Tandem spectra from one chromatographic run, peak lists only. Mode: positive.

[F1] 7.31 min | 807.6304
low: 579.5318,720.5464 | mid: 184.0730,624.5672,748.5568 | high: 800.6143,807.6305

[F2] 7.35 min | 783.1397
mid: 185.0762 | high: 184.0732,763.5982

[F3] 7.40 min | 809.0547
low: 625.5676,749.5624 | mid: 655.5613 | high: 184.0730,796.6166

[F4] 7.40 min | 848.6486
mid: 790.6171 | high: 184.0727,838.6259,848.6470

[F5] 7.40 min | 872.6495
low: 785.6469,814.6154 | mid: 789.6113,790.6200,838.6240 | high: 184.0724,848.6470,872.6475

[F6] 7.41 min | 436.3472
low: 279.1592 | mid: 71.0876,113.1320,167.0349 | high: 149.0236,391.2820,436.3408

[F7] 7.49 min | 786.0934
low: 185.0761 | high: 184.0735

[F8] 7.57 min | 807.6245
low: 185.0771,666.5881,748.5020,781.6570,805.0598 | mid: 184.0735,624.5675,748.5604,799.6641 | high: 807.6325

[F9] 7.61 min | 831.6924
low: 625.5157,749.5089,790.6545 | mid: 184.0736,773.6508,808.5823 | high: 831.6927

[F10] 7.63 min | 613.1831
mid: 285.0088,311.2571,339.2868,355.0694,356.0706,357.0670,358.0677,577.5043,578.5103,610.5398 | high: 313.2734,337.2731,575.5010,613.1805

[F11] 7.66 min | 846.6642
low: 663.5638 | mid: 184.0727,787.5558 | high: 788.6127,826.6760

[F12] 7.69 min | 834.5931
low: 651.5322,651.5842,775.5271 | mid: 184.0735,775.5738 | high: 814.6302,834.5989

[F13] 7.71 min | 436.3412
low: 163.1109,177.0928,191.1050,205.1232,337.2045 | mid: 149.0220,165.0916,167.0344,279.1545,391.2854,429.2466,429.3183,436.3427 | high: 429.3707

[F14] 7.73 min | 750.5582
low: 439.2077,665.4580,665.5849,665.6275,708.5603 | mid: 88.1125,184.0730,495.2645,551.3256,607.3872,663.4515,665.5113 | high: 708.5090,750.5543

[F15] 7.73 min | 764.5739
low: 579.5338,665.4512 | mid: 102.1291,184.0727,185.0763,495.2606,551.3199,607.3867,663.4503,708.5070 | high: 750.5533,750.6216

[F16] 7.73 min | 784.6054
low: 185.0748,495.2691,551.3286,607.4009,782.0618 | mid: 579.5307,663.4478,708.5045,725.5058,750.6295 | high: 184.0727,750.5596,764.5927

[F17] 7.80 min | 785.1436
low: 185.0781,462.3011 | mid: 392.2908,589.5531 | high: 184.0725,339.2879,730.5699

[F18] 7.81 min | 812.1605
low: 185.0763,628.5920,753.5841,776.5896,777.5958 | mid: 626.5832,752.5790,787.6647,788.6677,810.6505 | high: 184.0733,750.5720,809.6455

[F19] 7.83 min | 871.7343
mid: 184.0728,652.5982,776.5886,835.6618,871.7321 | high: 813.6802

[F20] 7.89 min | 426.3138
mid: 101.0609,136.9283,154.9452,162.9454,180.9583,190.9627,262.2528,265.2715 | high: 198.9671,216.9786,258.0401,264.2682,409.2801,426.3088

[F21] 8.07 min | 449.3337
low: 191.1078,233.1481,339.2855 | mid: 165.0894,401.3501,429.2540,429.4027 | high: 59.0625,429.3698,449.3373

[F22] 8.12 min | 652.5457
mid: 313.2720,339.2867,379.2842,575.5014,594.5722,595.5298,617.5391 | high: 236.2358,355.2834,550.6270,576.5660,577.5193,577.5688,652.5414

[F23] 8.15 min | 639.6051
low: 622.5456 | mid: 339.2893,340.2930,603.5329 | high: 604.5356

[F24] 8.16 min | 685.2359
mid: 225.0424,239.0947,240.0958,299.0619,300.0618,341.0177,342.0173,355.0695,356.0694 | high: 359.0276,360.0283,429.0875,430.0880,643.5244

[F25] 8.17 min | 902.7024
low: 573.4844,587.4638,613.4808,743.5784,867.7037 | mid: 184.0734,640.5961,764.5879 | high: 823.6624,902.6970

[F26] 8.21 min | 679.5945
low: 380.2902,598.5895 | mid: 59.0622,264.2677,280.2619,610.5876,646.5336,646.6093 | high: 262.2529,628.5994,679.5885

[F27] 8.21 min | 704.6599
low: 185.0755,336.2262,381.3112 | mid: 59.0627,184.0734,335.2196,369.3511,370.3527,628.5975,646.6099,662.5413,679.6556 | high: 679.5870,704.6651

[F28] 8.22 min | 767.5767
low: 185.0750,335.2230,369.3818,370.3523,511.3399,578.5202,628.5890,679.5670,732.5894 | mid: 184.0738,369.3502 | high: 704.5710,704.6642,767.5726

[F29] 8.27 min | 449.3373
low: 350.3512 | mid: 167.0369,261.1465,279.1599,391.2827 | high: 59.0632,149.0224,436.3385,449.3384

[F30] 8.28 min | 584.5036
low: 576.3975 | mid: 584.5027 | high: 369.3503,553.4609,576.5350

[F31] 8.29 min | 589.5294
low: 135.1158,161.1290,584.3520,584.3845,584.4576 | mid: 553.4586,576.5365,584.5081 | high: 59.0623,369.3513,589.5300

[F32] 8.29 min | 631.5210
low: 266.2834,369.3479,412.3474,413.3511,414.3531,441.3755,553.4565,576.5394,587.6712,589.4554,613.6034,613.6254 | mid: 589.5287 | high: 631.5256

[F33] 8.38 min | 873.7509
mid: 184.0732,654.6137,778.6071,837.6804,873.7498 | high: 815.6981

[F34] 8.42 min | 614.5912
mid: 327.2895,529.4617,597.5452 | high: 313.2737,341.3050,579.5341

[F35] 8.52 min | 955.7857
low: 902.7276 | mid: 717.6108,841.6075,920.7454 | high: 900.6803,955.7750

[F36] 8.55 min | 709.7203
low: 161.1315,243.2127,259.2408,287.2723,622.6107 | mid: 88.1133,604.6023,663.5648 | high: 369.3514,698.6055,709.7146

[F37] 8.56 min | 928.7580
low: 575.4982,599.4985,611.4655,613.4806,630.4799,631.4835,668.6287,875.7095,911.7217 | mid: 601.5163,792.6215,893.7179 | high: 851.6913,928.7520

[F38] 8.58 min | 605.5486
low: 224.2373,237.2401,247.2433,254.2468,265.2723,279.1127,282.2797,335.1750,574.5913,587.5962 | mid: 236.2360,264.2674,586.5906 | high: 605.5468

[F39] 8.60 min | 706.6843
low: 282.2791,411.3466,489.3931,517.4235 | mid: 59.0625,250.2523,264.2675,280.2632,409.3315,612.6075,648.6293 | high: 262.2522,630.6153,706.6793

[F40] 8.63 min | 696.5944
low: 161.1311,319.2283,370.3535 | mid: 581.5338,661.5469,687.5809 | high: 369.3511,670.6094,696.5947

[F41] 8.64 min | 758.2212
low: 184.0731,221.0842,239.0943,281.0515,341.0174,355.0697,359.0280,415.0366,703.5609,726.6357 | mid: 299.0618,429.0878,503.1071 | high: 758.2205

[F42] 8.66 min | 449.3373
mid: 449.3398 | high: 59.0630,383.3290

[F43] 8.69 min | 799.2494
mid: 184.0729,799.2437 | high: 786.5964

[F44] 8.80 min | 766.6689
mid: 88.1133 | high: 739.6320,766.6678

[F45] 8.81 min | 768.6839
low: 184.0730,467.3750,495.4020,579.5327,627.5323,739.6322,766.5701 | mid: 88.1131,766.6669 | high: 768.6835

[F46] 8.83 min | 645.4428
low: 262.2494,345.1769,367.3269,383.2234,401.2231,429.2336,429.2534,589.3965,610.5743,643.4020 | mid: 165.0903,369.3521,429.3704 | high: 645.4403

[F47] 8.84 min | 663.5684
low: 295.2243,495.2580,549.4626,551.3321,627.6299,644.6359 | mid: 262.2535,263.2551,369.3515,607.3934,645.5590 | high: 645.4417,645.6360,663.5673

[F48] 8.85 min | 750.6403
mid: 359.2202,369.3518,703.5612,727.6395 | high: 727.5576,750.6359

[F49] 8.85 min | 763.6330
low: 370.3455,622.6155 | mid: 59.0625,184.0725,359.2163,369.3485,727.6392,750.7597 | high: 703.5626,727.5604,750.5577,750.6331

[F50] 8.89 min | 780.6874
low: 597.4801,632.6317,720.5919,721.4811,724.5432 | mid: 102.1284,369.3502,745.6183,780.6796 | high: 724.6207

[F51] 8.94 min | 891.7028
low: 409.3304,435.3473,437.3630,463.3766,547.4725,575.5036,603.5339,672.6260 | mid: 411.3458,491.4096,519.4417,708.6113,708.6927 | high: 891.7026

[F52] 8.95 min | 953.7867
mid: 877.7225,912.7391 | high: 917.7202,953.7830

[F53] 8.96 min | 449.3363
mid: 59.0840,167.0329,279.1637,383.3353,383.3468,436.2612,436.2833,436.3523 | high: 59.0627,149.0236,383.3239,391.2807,436.3383

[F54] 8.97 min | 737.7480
low: 264.2681,579.5342,614.6234 | mid: 632.6339,650.6449,713.5686 | high: 88.1138,737.7493

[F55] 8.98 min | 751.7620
low: 614.6190,737.5751 | mid: 264.2682,650.6442,713.5698,737.6359 | high: 102.1281,632.6329,737.7469,751.7634

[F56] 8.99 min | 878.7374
mid: 184.0728,293.2098,551.5007,856.7103,861.7138 | high: 605.4769,867.7029

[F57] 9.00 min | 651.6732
low: 282.2798 | mid: 264.2693,265.2728,615.6265 | high: 633.6370

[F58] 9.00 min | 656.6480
low: 439.3784 | mid: 252.2692,253.2723,282.2780,283.2823,615.6284,651.6478 | high: 264.2690,265.2726,633.6355,656.6505

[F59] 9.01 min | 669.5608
low: 147.1167,264.2694,265.2715,367.3369,615.6261,638.6364 | mid: 301.2163,633.6372,634.5851 | high: 369.3517,656.6498,669.5588

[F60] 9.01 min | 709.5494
low: 59.0623,341.2096,411.3459,412.3512,435.3457,436.3485,576.5067,580.5375,614.6246,688.5997 | mid: 264.2688,632.6321,650.6412 | high: 709.5529

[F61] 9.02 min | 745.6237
low: 59.0622,412.3478,576.5068 | mid: 341.2084,632.6326,709.6139,709.7015 | high: 709.5524,745.6215

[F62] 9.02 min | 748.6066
low: 341.2110,370.3534,432.3519,468.3725,632.6237,709.7139 | mid: 184.0732,369.3524,450.3627,709.6139,709.6908 | high: 709.5508,745.6199,748.6105

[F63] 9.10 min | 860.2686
mid: 296.2945,561.4512,563.4656,573.4856,575.5011,587.4647,589.4803,615.4968,628.6356,825.6920 | high: 278.2845,646.6483,843.7016,860.2664

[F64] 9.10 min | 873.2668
low: 561.4492,575.5014,587.4618,589.4807,825.6971 | mid: 59.0631,184.0728,563.4640,786.5994,843.7012,856.7105,860.2645 | high: 860.7315,873.2645

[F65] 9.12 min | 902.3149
mid: 275.2002,573.4855,587.4644,597.4868,611.4639,631.4927,771.6124,888.7592 | high: 575.5016,605.4755,629.4763,853.7232,867.7062,885.7147

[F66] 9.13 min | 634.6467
low: 251.0449,284.2936,291.2346,307.1051,363.1732,368.3873,419.2306,475.2974,492.4577,617.6282 | mid: 266.2845,492.4071,616.6382 | high: 634.6478

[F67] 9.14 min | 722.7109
low: 423.3471,561.4887,575.5020,701.6590 | mid: 59.0625,333.2032,369.3512,425.3624,449.3600 | high: 701.5469,722.7101

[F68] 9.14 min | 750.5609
mid: 369.3503,425.3633,449.3615,463.3779,575.4960,704.6971,709.3812,722.4866,722.5207 | high: 88.1130,701.5443,722.6261,722.7078,750.5549

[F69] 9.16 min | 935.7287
low: 880.7263,918.7241 | mid: 900.7679 | high: 893.7173,935.7250

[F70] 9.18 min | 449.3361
low: 149.0223 | mid: 301.1448,391.2877,449.3348 | high: 59.0622,413.2662

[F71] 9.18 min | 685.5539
low: 384.3190 | mid: 317.2100,369.3521,495.4391,523.4709,524.4764,552.5056 | high: 411.3467,412.3502,439.3789,440.3816,467.4104,468.4136,496.4439

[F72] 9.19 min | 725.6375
low: 689.6425 | mid: 59.0621,369.3520,370.3547,685.5544,721.4799 | high: 689.5708,721.6215,725.6397

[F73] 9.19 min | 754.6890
low: 369.3509,495.4358,666.4857,721.5872,725.5323 | mid: 523.4706,551.5041,721.6175,725.5542,725.7166 | high: 88.1131,689.5708,725.6393,754.6884

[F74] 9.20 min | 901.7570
low: 59.0622,184.0734,597.4857,758.6376,842.6100 | mid: 577.5172,866.7218 | high: 758.5666,853.7131,901.7524

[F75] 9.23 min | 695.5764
mid: 327.2404,580.5391,671.5728,688.6550 | high: 369.3509,688.5708,695.5771

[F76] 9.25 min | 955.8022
low: 277.2182,578.5195,597.4875 | mid: 575.5013,577.5162,599.4990,601.5195,613.4802,615.4974,621.4843,895.7343 | high: 877.7211,912.7571,955.7963

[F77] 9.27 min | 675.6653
low: 638.5797,641.9106 | mid: 641.6890,642.0686,642.1077,642.2751,642.6653,642.8761,658.6376,675.6621 | high: 360.3510,640.6248,642.4736

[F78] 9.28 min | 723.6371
low: 372.3665,465.3904,549.4835,660.6613 | mid: 59.0620,369.3526,370.3541,411.3465,437.3615,439.3797,577.5148,710.6265 | high: 715.5815,723.6374

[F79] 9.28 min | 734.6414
low: 184.0728,303.2323,370.3509,437.3578,461.3624,551.4989,577.5179,671.5732,710.6259,716.6310 | mid: 715.5846,723.6349 | high: 369.3516,734.6416

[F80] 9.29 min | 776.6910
low: 183.1739 | mid: 88.1129,437.3622,463.3785,465.3960,491.4071,521.4605,547.4727,549.4846,575.5027 | high: 439.3784,519.4398,736.6423,776.6887

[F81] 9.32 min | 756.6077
low: 184.0730,337.2404,415.3045,416.3092,523.4708,524.4721,714.5931,745.7444 | mid: 355.2519,373.2628,696.5839,741.5972 | high: 747.6390,756.6062

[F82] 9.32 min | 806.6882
mid: 88.1138,184.0720,355.2515,373.2628,547.4695,549.4841,577.5164,603.5340,702.6002,747.6389 | high: 575.4999,696.5849,756.6061,806.6932

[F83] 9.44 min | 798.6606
low: 149.0237,161.1319,184.0736,527.4039,780.5526 | mid: 391.2833,501.3916,525.3924 | high: 575.5005,767.6133,798.6560

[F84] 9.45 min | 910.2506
low: 357.0670,430.0870,432.0845,433.0834,525.3918,598.4898,600.5061,601.5058 | mid: 431.0845,575.5005,599.4940,798.6537,893.7179 | high: 910.2532

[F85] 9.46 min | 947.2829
low: 431.0879,598.4880,599.4955,600.5032,601.5129,865.6747,893.7211,910.6464,944.7157 | mid: 59.0632,909.7426,910.7405 | high: 910.2514,947.2795

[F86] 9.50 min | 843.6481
low: 184.0731,493.4254,517.4218,519.4368,523.4716,541.4193,551.4986,593.5109,599.4999,685.5522,821.6643 | mid: 565.4818 | high: 838.6841,843.6448

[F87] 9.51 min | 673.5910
low: 175.1473,215.1799,259.2427,283.2346,305.2490 | mid: 147.1149,161.1306,367.3383,444.3729,467.3641,536.4374,536.6095 | high: 369.3505,673.5908

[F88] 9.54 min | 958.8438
low: 88.1134,285.2213,577.5173,621.4879,625.5167,647.4998 | mid: 603.5334,605.5478,623.5021,923.7619,940.7238,940.7902 | high: 905.7567,958.8303

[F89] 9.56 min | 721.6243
low: 495.4392,712.6399 | mid: 59.0626,439.3780 | high: 717.5984,721.6231

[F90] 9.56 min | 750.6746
low: 451.3748,477.3924,479.4099,577.5186,712.6428,721.4877 | mid: 88.1133,549.4860,717.5981,721.6207 | high: 750.6698

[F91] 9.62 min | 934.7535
low: 339.2891,552.5065,578.5201,607.5624,613.4812,647.4997,917.7623 | mid: 88.1126,625.5170,633.5047,917.7182 | high: 623.5003,869.6626,869.7178

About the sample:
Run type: pooled QC
Title: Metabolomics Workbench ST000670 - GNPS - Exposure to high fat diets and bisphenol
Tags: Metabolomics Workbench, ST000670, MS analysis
